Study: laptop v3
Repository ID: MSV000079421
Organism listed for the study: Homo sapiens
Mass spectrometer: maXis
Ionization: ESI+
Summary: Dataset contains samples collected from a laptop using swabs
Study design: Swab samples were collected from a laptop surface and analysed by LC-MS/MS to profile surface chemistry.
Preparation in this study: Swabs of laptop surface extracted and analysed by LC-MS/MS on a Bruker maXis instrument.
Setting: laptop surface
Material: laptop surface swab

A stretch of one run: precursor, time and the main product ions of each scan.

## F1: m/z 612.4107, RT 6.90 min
minor (0-10%): 610.4064 609.3928 582.3616 569.3834 546.3838 317.1667 203.0497 137.1013 125.0579
major (40-100%): 612.4116

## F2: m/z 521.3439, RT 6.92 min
moderate (10-40%): 519.3617 519.3223 409.1098 267.1380 171.1066 161.0986 108.0950 97.0819 64.8892
major (40-100%): 521.3437

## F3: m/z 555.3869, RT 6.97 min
minor (0-10%): 353.2650 312.0656 299.1521 261.1477 245.1382 213.1222 165.0972 110.0639
moderate (10-40%): 553.3699
major (40-100%): 555.3847

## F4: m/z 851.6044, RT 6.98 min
minor (0-10%): 849.6017 849.5583 677.4650 621.3365 509.3348 493.3269 369.2440 363.2201 139.0750
major (40-100%): 851.6071

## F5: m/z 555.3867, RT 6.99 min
moderate (10-40%): 553.3710 553.2956 455.2278 217.1326 205.1257 151.1138 133.0955 133.0726 97.0684
major (40-100%): 555.3833

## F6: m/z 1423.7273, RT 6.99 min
moderate (10-40%): 1421.7664 744.5146 489.3401 317.1695 243.9380 231.1711 215.1097 168.9935 125.1317
major (40-100%): 1423.7222

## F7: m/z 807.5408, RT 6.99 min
moderate (10-40%): 721.8257 663.4346 533.3517 477.2294 469.3019 367.2141 135.1143
major (40-100%): 807.5450 805.5576 184.0762

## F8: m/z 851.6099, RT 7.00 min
minor (0-10%): 849.5546 847.5005 821.6041 599.3922 527.2430 521.2786 433.2220 391.2115 111.0451
major (40-100%): 851.6065

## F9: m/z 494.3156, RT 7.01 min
moderate (10-40%): 492.3811 491.3393 476.9446 398.2477 337.7021 327.2528 188.1181 183.0639 125.1072
major (40-100%): 494.3166

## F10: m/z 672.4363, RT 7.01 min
minor (0-10%): 611.4183 365.3188 347.2217 333.1957 317.2120 309.2339 267.1543
moderate (10-40%): 670.4408 669.4401
major (40-100%): 672.4361

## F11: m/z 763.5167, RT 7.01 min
minor (0-10%): 760.5289 760.4969 752.5773 717.5005 487.2528 315.1929 186.1432
moderate (10-40%): 761.4882 223.1512
major (40-100%): 763.5183

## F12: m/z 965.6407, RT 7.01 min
minor (0-10%): 723.4454 683.9345 650.3671 562.4541 125.0992
moderate (10-40%): 963.6848 962.5966 717.4515 521.3090
major (40-100%): 965.6400

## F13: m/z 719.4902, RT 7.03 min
minor (0-10%): 716.4901 685.5060 517.3137 419.2536 401.2229 292.1738 249.1063 69.9683
moderate (10-40%): 717.4779
major (40-100%): 719.4908

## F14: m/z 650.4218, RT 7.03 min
minor (0-10%): 648.4432 647.9200 647.3450 638.4141 632.6341 632.3822 337.1111 281.1357
moderate (10-40%): 647.4221
major (40-100%): 650.4200

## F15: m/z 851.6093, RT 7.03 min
minor (0-10%): 465.2442 310.2755 210.1399 184.0764
moderate (10-40%): 849.5796 849.5370 848.5865 497.2811 211.1038
major (40-100%): 851.6066

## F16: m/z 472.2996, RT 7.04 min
moderate (10-40%): 327.2877 321.2124
major (40-100%): 456.3231 395.3166 347.2575 313.3211 313.2704 199.0975 191.1796 143.0736

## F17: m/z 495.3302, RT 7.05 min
moderate (10-40%): 493.3502 433.3172 386.8228 246.2261 234.1313 229.1889 199.0678 191.1848 99.0453
major (40-100%): 495.3348

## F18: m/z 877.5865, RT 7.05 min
minor (0-10%): 875.6349 875.5558 874.5698 873.5793 595.3325 575.3702 509.3258 310.2733 289.1633
major (40-100%): 877.5834

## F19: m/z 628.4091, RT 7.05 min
minor (0-10%): 626.4170 625.4401 625.4098 625.3156 621.4472 611.4295 390.2563 389.2506 351.2520
major (40-100%): 628.4088

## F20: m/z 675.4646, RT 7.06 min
minor (0-10%): 673.4517 672.4612 659.4812 655.4481 641.9272 419.2229 365.0490 170.0913 121.0984
major (40-100%): 675.4652

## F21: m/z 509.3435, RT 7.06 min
moderate (10-40%): 507.3599 507.3268 373.2311 299.2624 225.1161 215.1068 214.1279 162.1038 105.0696
major (40-100%): 509.3461

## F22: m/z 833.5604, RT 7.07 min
minor (0-10%): 831.5797 831.5126 551.3027 501.2688 493.3343 385.3066 347.1548 317.2277 184.0723
major (40-100%): 833.5593

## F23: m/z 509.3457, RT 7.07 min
minor (0-10%): 373.2477 209.1238 183.9521 165.0564 153.9675 135.1173
moderate (10-40%): 507.3468 197.0798 163.0748
major (40-100%): 509.3461

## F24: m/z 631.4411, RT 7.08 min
minor (0-10%): 629.4316 606.3955 333.1765 314.2720 313.2069 161.1361 95.0919
moderate (10-40%): 628.9108 628.4056
major (40-100%): 631.4385

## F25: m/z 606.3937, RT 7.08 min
minor (0-10%): 604.5025 505.3640 421.2818 337.2380 307.1548 283.2561
moderate (10-40%): 604.4384 603.4236 603.3875
major (40-100%): 606.3973

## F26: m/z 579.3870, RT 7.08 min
moderate (10-40%): 577.3978 576.7003 576.4007 540.3823 535.3647 349.1696 341.1603 151.0746 119.0880
major (40-100%): 579.3874

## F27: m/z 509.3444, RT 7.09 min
minor (0-10%): 356.2648 314.2812 285.0455 253.0980 133.1050 85.8975
moderate (10-40%): 507.3546 313.2757 197.0765
major (40-100%): 509.3455

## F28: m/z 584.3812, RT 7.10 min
minor (0-10%): 582.4119 581.4116 581.3700 567.3548 441.2127 395.3649 357.1887 261.1062 212.0898
major (40-100%): 584.3807

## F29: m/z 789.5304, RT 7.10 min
minor (0-10%): 787.5242 787.0516 786.5479 786.0469 785.5483 507.2696 491.3075 118.9915
moderate (10-40%): 184.0731
major (40-100%): 789.5325

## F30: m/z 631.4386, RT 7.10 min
minor (0-10%): 571.4397 229.1593
moderate (10-40%): 628.4062 589.3585 575.3585 463.2511 345.2047 333.1673 317.1742
major (40-100%): 631.4370
